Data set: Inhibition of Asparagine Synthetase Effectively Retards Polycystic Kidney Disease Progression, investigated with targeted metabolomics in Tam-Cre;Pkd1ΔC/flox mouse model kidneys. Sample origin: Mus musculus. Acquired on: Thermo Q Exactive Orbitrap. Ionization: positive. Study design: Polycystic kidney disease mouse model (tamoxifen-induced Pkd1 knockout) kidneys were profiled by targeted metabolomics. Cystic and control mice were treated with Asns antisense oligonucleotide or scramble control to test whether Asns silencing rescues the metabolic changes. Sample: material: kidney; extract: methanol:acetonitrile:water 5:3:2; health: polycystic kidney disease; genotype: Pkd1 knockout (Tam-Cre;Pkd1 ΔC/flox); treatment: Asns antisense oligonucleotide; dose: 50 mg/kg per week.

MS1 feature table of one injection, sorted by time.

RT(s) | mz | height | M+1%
125 | 790.623 | 9.6e4 | -
125 | 79.029 | 7.9e4 | -
125 | 422.326 | 1.3e6 | 25
125 | 69.070 | 9.7e5 | -
125 | 143.143 | 2.7e5 | -
125 | 743.543 | 1.8e5 | -
125 | 87.081 | 1.5e5 | -
125 | 272.222 | 1.4e5 | -
125 | 816.704 | 1.3e5 | -
125 | 254.211 | 1.2e5 | -
125 | 105.091 | 1.1e5 | -
125 | 155.143 | 7.3e4 | -
125 | 157.122 | 6.7e4 | -
125 | 762.591 | 4.9e5 | -
125 | 250.178 | 3.8e5 | -
125 | 180.138 | 2.9e5 | -
125 | 725.532 | 2.8e5 | -
125 | 706.539 | 2.2e5 | -
125 | 795.604 | 2.2e5 | -
125 | 540.366 | 1.7e5 | -
125 | 768.588 | 1.2e5 | -
125 | 548.300 | 1.2e5 | -
125 | 500.379 | 1.2e5 | -
125 | 161.154 | 1.2e5 | -
125 | 223.169 | 1.1e5 | -
125 | 374.326 | 1.1e5 | -
125 | 343.188 | 1.0e5 | -
125 | 397.324 | 8.4e4 | -
125 | 748.613 | 6.9e4 | -
125 | 110.023 | 4.9e4 | -
126 | 810.602 | 1.2e6 | -
126 | 702.563 | 1.2e6 | -
126 | 790.575 | 4.9e5 | -
126 | 854.570 | 4.4e5 | 63
126 | 789.621 | 3.4e5 | -
126 | 820.618 | 3.2e5 | -
126 | 211.169 | 1.8e5 | -
126 | 778.539 | 1.7e5 | -
126 | 193.159 | 1.4e5 | -
126 | 230.121 | 1.2e5 | -
126 | 87.177 | 9.8e4 | -
126 | 284.295 | 9.6e4 | -
126 | 260.222 | 8.5e4 | -
126 | 393.330 | 7.8e4 | -
126 | 87.512 | 7.2e4 | -
126 | 191.164 | 5.1e5 | -
126 | 240.269 | 4.1e5 | 23
126 | 835.605 | 1.2e5 | -
126 | 115.112 | 1.2e5 | -
126 | 272.258 | 9.3e5 | -
126 | 744.590 | 4.1e5 | -
126 | 255.159 | 3.0e5 | -
126 | 302.284 | 2.2e5 | -
126 | 432.238 | 1.9e5 | -
126 | 351.785 | 1.9e5 | -
126 | 622.408 | 1.8e5 | -
126 | 430.222 | 1.6e5 | -
126 | 552.403 | 9.5e4 | -
126 | 397.333 | 7.9e4 | -
126 | 421.265 | 6.5e4 | -
126 | 574.278 | 6.5e4 | -
126 | 822.565 | 5.6e4 | -
126 | 802.537 | 5.3e4 | -
126 | 809.589 | 1.2e6 | -
126 | 404.207 | 9.2e5 | 28
126 | 223.064 | 7.5e5 | -
126 | 442.353 | 5.3e5 | -
126 | 409.162 | 4.0e5 | -
126 | 790.539 | 2.8e5 | -
126 | 757.557 | 2.5e5 | -
126 | 466.223 | 1.8e5 | -
126 | 718.575 | 1.2e5 | -
126 | 221.074 | 1.1e5 | -
126 | 274.201 | 9.2e4 | -
126 | 748.585 | 6.0e4 | -
126 | 139.112 | 5.6e4 | -
126 | 406.840 | 4.8e4 | -
127 | 328.137 | 6.1e5 | 19
127 | 91.054 | 5.5e5 | -
127 | 76.075 | 4.7e5 | -
127 | 302.306 | 3.7e5 | -
127 | 212.237 | 2.6e5 | -
127 | 151.112 | 2.3e5 | -
127 | 91.055 | 1.9e5 | -
127 | 109.065 | 1.5e5 | -
127 | 135.081 | 1.4e5 | -
127 | 282.152 | 1.4e5 | -
127 | 76.326 | 1.2e5 | -
127 | 707.542 | 9.5e4 | -
127 | 601.374 | 7.8e4 | -
127 | 794.568 | 7.3e4 | -
127 | 114.091 | 6.0e4 | -
127 | 472.342 | 9.5e5 | 30
127 | 303.174 | 5.8e5 | 18
127 | 378.242 | 1.7e5 | -
127 | 199.180 | 1.2e5 | -
127 | 195.174 | 1.1e5 | -
127 | 90.008 | 1.1e5 | -
127 | 230.175 | 1.0e5 | -
127 | 814.688 | 8.9e4 | -
